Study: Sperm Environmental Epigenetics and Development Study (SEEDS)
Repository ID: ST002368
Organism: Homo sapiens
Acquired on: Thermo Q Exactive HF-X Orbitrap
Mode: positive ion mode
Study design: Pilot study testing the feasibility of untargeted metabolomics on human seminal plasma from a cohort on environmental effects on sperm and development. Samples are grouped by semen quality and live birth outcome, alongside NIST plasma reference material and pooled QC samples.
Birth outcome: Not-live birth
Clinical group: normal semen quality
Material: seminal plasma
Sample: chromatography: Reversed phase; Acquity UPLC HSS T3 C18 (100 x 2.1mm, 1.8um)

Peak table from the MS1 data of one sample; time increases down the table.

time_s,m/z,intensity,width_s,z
57,162.050,9.0e5,5,-
57,85.065,8.0e5,44,-
57,359.120,6.8e5,7,-
57,103.075,6.1e5,18,-
58,125.071,8.9e6,6,-
58,407.652,7.2e6,7,2
58,231.111,2.7e6,5,-
58,168.102,1.0e6,7,-
60,171.076,2.4e7,6,1
60,212.103,1.8e7,6,1
60,205.121,6.5e6,5,-
60,178.086,3.8e6,6,-
60,100.112,1.1e6,18,-
60,149.003,7.2e5,5,-
60,123.117,6.5e5,44,-
61,203.103,1.4e7,11,1
61,150.969,1.2e7,5,-
61,132.958,1.1e7,6,-
61,163.977,1.1e7,6,-
61,102.970,1.0e7,7,-
61,136.953,6.8e6,7,-
61,120.981,6.5e6,7,-
61,166.072,6.4e6,3,-
61,149.961,5.6e6,7,-
61,116.986,5.1e6,6,-
61,139.050,5.0e6,3,-
61,164.985,4.5e6,7,-
61,118.943,4.5e6,18,-
61,159.013,3.4e6,7,-
61,134.997,3.3e6,7,-
61,181.987,2.3e6,5,-
61,173.029,2.0e6,6,-
61,114.091,2.0e6,6,-
61,167.972,1.8e6,6,-
61,148.976,1.8e6,3,-
61,144.998,1.7e6,10,-
61,451.168,1.4e6,6,-
61,191.972,1.4e6,8,-
61,177.956,1.3e6,11,-
61,123.945,8.4e5,7,-
61,130.981,6.9e5,6,-
61,111.023,6.4e5,9,-
61,107.951,6.1e5,7,-
62,147.029,1.7e7,5,-
62,134.118,1.6e7,7,-
62,128.107,1.2e7,3,-
62,273.648,1.1e7,3,-
62,262.128,1.0e7,5,-
62,91.039,9.7e6,32,-
62,166.086,7.3e6,5,-
62,244.118,4.6e6,5,-
62,104.963,3.3e6,9,-
62,169.011,2.9e6,5,-
62,115.050,2.6e6,5,-
62,277.140,1.5e6,4,-
62,259.042,1.2e6,8,-
62,219.050,1.1e6,10,-
62,108.958,1.1e6,8,-
62,118.979,8.9e5,9,-
63,173.042,2.2e7,3,-
63,395.167,2.1e7,4,1
63,98.984,1.7e7,11,-
63,158.118,1.6e7,4,-
63,186.076,1.1e7,23,-
63,113.035,9.7e6,6,-
63,390.137,6.8e6,3,-
63,400.133,5.5e6,4,-
63,126.055,5.3e6,32,-
63,133.050,4.9e6,4,-
63,151.059,4.1e6,6,-
63,102.115,3.8e6,11,-
63,140.071,3.0e6,6,-
63,90.948,2.8e6,11,-
63,368.155,2.6e6,3,-
63,122.974,1.3e6,7,-
63,93.602,1.2e6,15,-
63,226.069,1.2e6,5,-
63,176.985,1.0e6,7,-
63,245.082,8.8e5,11,-
63,108.081,8.1e5,7,-
63,139.977,7.0e5,7,-
63,180.087,6.2e5,21,-
64,373.172,1.3e7,6,-
64,112.051,1.1e7,6,-
64,411.874,1.0e7,4,-
64,193.002,8.0e6,5,-
64,145.134,7.9e6,4,-
64,526.604,6.7e6,4,-
64,203.223,5.7e6,6,-
64,368.167,5.2e6,5,-
64,265.023,4.1e6,5,-
64,119.018,3.1e6,5,-
64,381.163,2.8e6,7,-
64,207.967,2.5e6,5,-
64,132.026,1.8e6,6,-
64,154.061,1.8e6,7,-
64,280.995,1.8e6,6,-
64,205.987,1.7e6,6,-
64,124.076,1.7e6,5,-
64,167.030,9.9e5,7,-
64,126.026,7.7e5,7,-
64,125.961,7.5e5,8,-
64,83.022,6.2e5,5,-
65,447.716,1.2e7,4,2
65,447.967,1.1e7,3,-
65,358.374,1.1e7,3,-
65,113.021,1.1e7,6,-
65,358.575,9.6e6,3,-
65,358.775,5.3e6,3,-
65,596.954,2.4e6,3,-
65,167.056,2.3e6,7,-
65,448.468,2.0e6,4,-
65,351.158,1.5e6,6,-
67,139.002,2.3e7,4,-
67,151.062,1.7e7,4,-
67,104.053,1.4e7,4,-
67,152.054,1.3e7,4,-
67,131.034,1.0e7,4,-
67,157.012,7.9e6,8,-
67,217.082,5.8e6,6,-
67,142.086,5.2e6,6,-
67,200.092,5.0e6,3,-
67,205.034,4.2e6,3,-
67,184.133,4.0e6,3,-
67,110.071,3.1e6,6,-
67,185.067,3.0e6,8,-
67,115.039,3.0e6,24,-
67,262.140,2.6e6,4,-
67,99.044,2.6e6,16,-
67,220.118,2.1e6,6,-
67,215.139,2.0e6,7,-
67,176.056,1.2e6,6,-
68,208.060,2.0e7,6,1
68,373.183,4.6e6,4,-
68,406.146,4.6e6,7,-
68,325.043,1.6e6,4,-
68,184.097,1.3e6,6,-
68,436.106,1.1e6,10,-
68,244.129,8.4e5,9,-
68,149.045,6.2e5,29,-
69,438.981,2.3e7,11,-
69,280.139,2.3e7,7,1
69,393.983,1.8e7,9,1
69,230.990,1.5e7,10,1
69,189.039,1.5e7,5,1
69,125.023,1.1e7,9,-
69,291.011,8.9e6,5,-
69,253.067,8.9e6,8,1
69,101.023,7.8e6,5,-
69,207.050,7.4e6,6,-
69,105.018,6.2e6,8,-
69,119.034,5.7e6,9,-
69,409.019,5.5e6,11,-
69,161.045,5.4e6,9,-
69,115.003,4.7e6,8,-
69,310.113,4.6e6,8,1
69,75.044,3.3e6,9,-
69,465.183,2.9e6,8,-
69,153.018,2.9e6,4,-
69,385.061,2.2e6,6,-
69,435.978,2.1e6,9,-
69,268.066,1.9e6,8,-
69,427.018,1.8e6,8,-
69,266.087,1.7e6,7,-
69,528.123,1.4e6,4,-
69,430.491,1.2e6,9,-
69,254.087,1.2e6,8,-
69,391.987,1.2e6,8,-
69,631.008,1.1e6,8,-
69,347.977,1.0e6,8,-
69,190.071,1.0e6,14,-
69,359.120,9.8e5,4,-
69,309.525,8.6e5,8,-
69,70.001,8.5e5,7,-
69,282.082,7.6e5,8,-
70,250.128,1.4e7,6,1
70,247.129,6.7e6,5,-
70,232.118,6.7e6,6,-
70,449.985,8.9e5,9,-
70,84.021,8.8e5,8,-
70,237.079,8.0e5,28,-
71,170.033,1.6e7,5,-
71,472.696,1.2e7,4,-
71,185.031,8.5e6,4,-
71,423.008,6.0e6,11,1
71,615.036,3.2e6,10,1
71,215.075,1.2e6,9,-
71,222.061,9.6e5,7,-
71,127.050,7.2e5,45,-
71,95.086,7.0e5,43,-
72,315.466,7.4e6,5,-
72,106.050,4.6e6,28,-
72,361.919,2.7e6,6,-
72,112.039,2.4e6,5,-
72,163.060,2.1e6,27,-
72,215.028,1.8e6,6,-
72,214.990,1.3e6,7,-
72,157.017,9.5e5,10,-
72,305.967,8.2e5,12,-
72,203.066,7.0e5,11,-
73,129.021,7.1e6,5,-
73,241.082,5.7e6,5,-
73,129.015,5.0e6,6,-
73,428.978,4.7e6,11,-
73,431.882,3.9e6,5,-
73,215.008,3.1e6,10,-
73,310.018,2.3e6,6,-
73,189.005,2.0e6,11,-
73,215.026,2.0e6,9,-
73,433.978,1.7e6,9,-
73,129.023,1.3e6,8,-
73,129.046,1.3e6,6,-
73,182.081,1.3e6,3,-
73,218.024,1.1e6,9,-
73,299.079,1.1e6,106,-
73,392.678,8.7e5,6,-
73,70.065,7.9e5,6,-
75,116.071,2.3e7,15,-
75,286.156,2.0e7,3,3
75,215.021,1.1e7,7,-
75,391.183,9.5e6,3,-
75,129.015,2.5e6,6,-
75,129.024,1.4e6,8,-
75,404.537,1.3e6,8,-
75,410.023,9.1e5,9,-
75,384.988,7.8e5,8,-
76,368.659,1.7e7,5,2
76,172.097,1.0e7,5,-
76,280.090,7.0e6,6,1
76,212.509,5.1e6,11,2
76,394.645,4.8e6,6,2
76,245.077,4.2e6,7,-
76,291.082,2.4e6,3,-
76,302.098,2.2e6,9,-
76,190.107,1.9e6,6,-
76,313.064,1.9e6,3,-
76,472.118,1.0e6,6,-
77,420.188,6.5e6,4,-
77,292.959,6.5e6,6,-
77,144.102,6.1e6,5,-
77,276.987,3.8e6,6,-
77,139.050,3.0e6,5,-
77,246.134,1.5e6,9,-
77,169.011,1.3e6,11,-
77,230.158,7.1e5,25,-
78,291.951,3.4e6,7,-
78,401.178,2.3e6,6,-
78,134.005,1.4e6,7,-
78,136.076,1.2e6,7,-
78,264.964,7.9e5,5,-
80,249.153,2.3e7,5,-
80,84.044,2.0e7,21,-
80,154.086,5.6e6,5,-
80,305.163,3.3e6,3,-
80,226.069,1.6e6,8,-
80,130.964,8.2e5,13,-
80,100.112,6.8e5,31,-
81,259.092,8.2e6,7,-
81,443.053,3.0e6,7,-
81,153.035,2.4e6,8,-
81,131.047,1.3e6,7,-
81,191.590,6.0e5,8,-
82,337.165,2.0e7,5,3
82,336.097,1.5e7,4,1
82,174.973,1.3e7,4,-
82,160.047,1.1e7,6,-
82,505.244,9.5e6,5,-
82,188.988,9.1e6,5,-
82,351.074,8.8e6,6,-
82,161.044,8.3e6,6,-
82,525.218,6.6e6,4,-
82,123.011,5.9e6,6,-
82,442.041,5.0e6,5,-
82,478.062,4.8e6,5,-
82,479.070,3.6e6,5,-
82,133.032,3.2e6,6,-
82,322.502,3.1e6,5,-
82,233.051,2.9e6,5,-
82,350.481,2.9e6,5,-
82,373.135,2.3e6,4,-
82,460.052,2.3e6,5,-
82,275.035,2.1e6,5,-
82,307.100,2.0e6,5,-
82,459.025,2.0e6,7,-
82,451.539,1.7e6,5,-
82,413.087,1.7e6,5,-
82,124.990,1.6e6,5,-
82,159.044,1.5e6,5,-
82,81.000,1.4e6,5,-
82,212.095,1.1e6,5,-
82,458.018,1.1e6,7,-
82,308.001,1.0e6,5,-
82,115.006,9.5e5,6,-
82,150.026,8.9e5,5,-
82,98.992,7.3e5,5,-
82,330.158,6.9e5,6,-
83,178.058,1.9e7,6,-
83,149.027,1.5e7,6,-
83,160.051,1.3e7,6,-
83,223.047,1.2e7,5,-
83,269.161,1.2e7,4,-
83,131.016,1.0e7,6,-
83,266.998,1.0e7,7,-
83,461.059,8.3e6,5,-
83,136.011,7.8e6,6,-
83,251.035,7.5e6,6,-
83,191.073,7.2e6,6,-
83,297.031,6.0e6,7,-
83,117.000,5.5e6,5,-
83,147.047,4.7e6,6,-
83,232.554,4.4e6,5,-
83,447.133,4.4e6,5,-
83,237.025,3.9e6,5,-
83,95.016,3.9e6,5,-
83,433.046,3.7e6,5,-
83,251.026,3.5e6,7,-
83,429.122,3.3e6,6,-
83,125.027,3.0e6,5,-
83,126.017,2.5e6,7,-
83,230.106,2.5e6,5,-
83,249.076,2.4e6,6,-
83,313.003,2.3e6,7,-
83,78.985,2.2e6,5,-
83,231.033,2.1e6,5,-
83,214.042,2.0e6,5,-
83,192.102,2.0e6,5,-
83,232.552,1.9e6,5,-
83,240.038,1.9e6,5,-
83,237.090,1.7e6,5,-
83,257.024,1.7e6,5,-
83,112.011,1.7e6,10,-
83,311.996,1.6e6,6,-
83,427.076,1.5e6,5,-
83,153.021,1.3e6,5,-
83,105.001,1.2e6,7,-
83,115.021,1.2e6,5,-
83,119.016,1.2e6,6,-
83,414.028,1.2e6,7,-
83,217.050,1.1e6,9,-
83,219.087,1.1e6,6,-
83,113.008,1.0e6,5,-
83,289.022,9.7e5,6,-
83,395.077,9.4e5,5,-
83,97.995,9.0e5,5,-
83,137.027,7.6e5,9,-
83,267.998,7.3e5,5,-
83,227.022,7.1e5,32,-
84,346.124,9.3e6,5,-
84,190.538,7.6e6,7,-
84,203.223,5.3e6,7,-
84,222.030,2.2e6,7,-
84,135.022,2.1e6,8,-
84,639.247,2.0e6,6,-
84,177.054,2.0e6,6,-
84,140.068,1.9e6,6,-
84,265.990,1.6e6,6,-
84,130.046,1.3e6,7,-
84,615.285,1.2e6,5,-
84,250.038,9.6e5,5,-
84,286.155,7.4e5,6,-
85,308.146,2.1e7,7,2
85,139.003,2.1e7,4,-
85,157.013,8.0e6,4,-
85,96.044,8.0e6,6,-
85,130.053,2.3e6,6,-
85,132.054,2.2e6,8,-
85,85.048,1.4e6,10,-
85,214.003,1.3e6,17,-
85,104.109,6.3e5,12,-
87,140.006,8.0e6,5,-
87,280.139,3.1e6,6,-
87,213.025,2.4e6,5,-
87,425.042,2.2e6,7,-
87,333.063,1.3e6,8,-
87,125.023,1.2e6,5,-
87,190.082,1.1e6,8,-
87,161.012,8.6e5,10,-
87,87.008,8.5e5,5,-
88,118.123,1.4e7,19,-
88,175.024,1.3e7,5,-
88,218.122,4.6e6,15,-
88,158.017,3.4e6,5,-
88,171.029,3.1e6,5,-
88,203.053,3.1e6,11,-
88,162.076,2.9e6,6,-
88,132.066,2.9e6,6,-
88,154.047,2.4e6,5,-
88,171.149,2.3e6,5,-
88,227.103,2.2e6,15,-
88,202.964,2.1e6,5,-
88,245.113,1.8e6,19,-
88,203.003,1.8e6,7,-
88,184.058,1.4e6,5,-
88,164.107,1.3e6,13,-
88,214.986,1.1e6,4,-
88,185.042,8.7e5,17,-
88,404.518,7.2e5,5,-
89,90.948,3.6e6,9,-
89,116.107,2.2e6,5,-
89,186.149,1.3e6,6,-
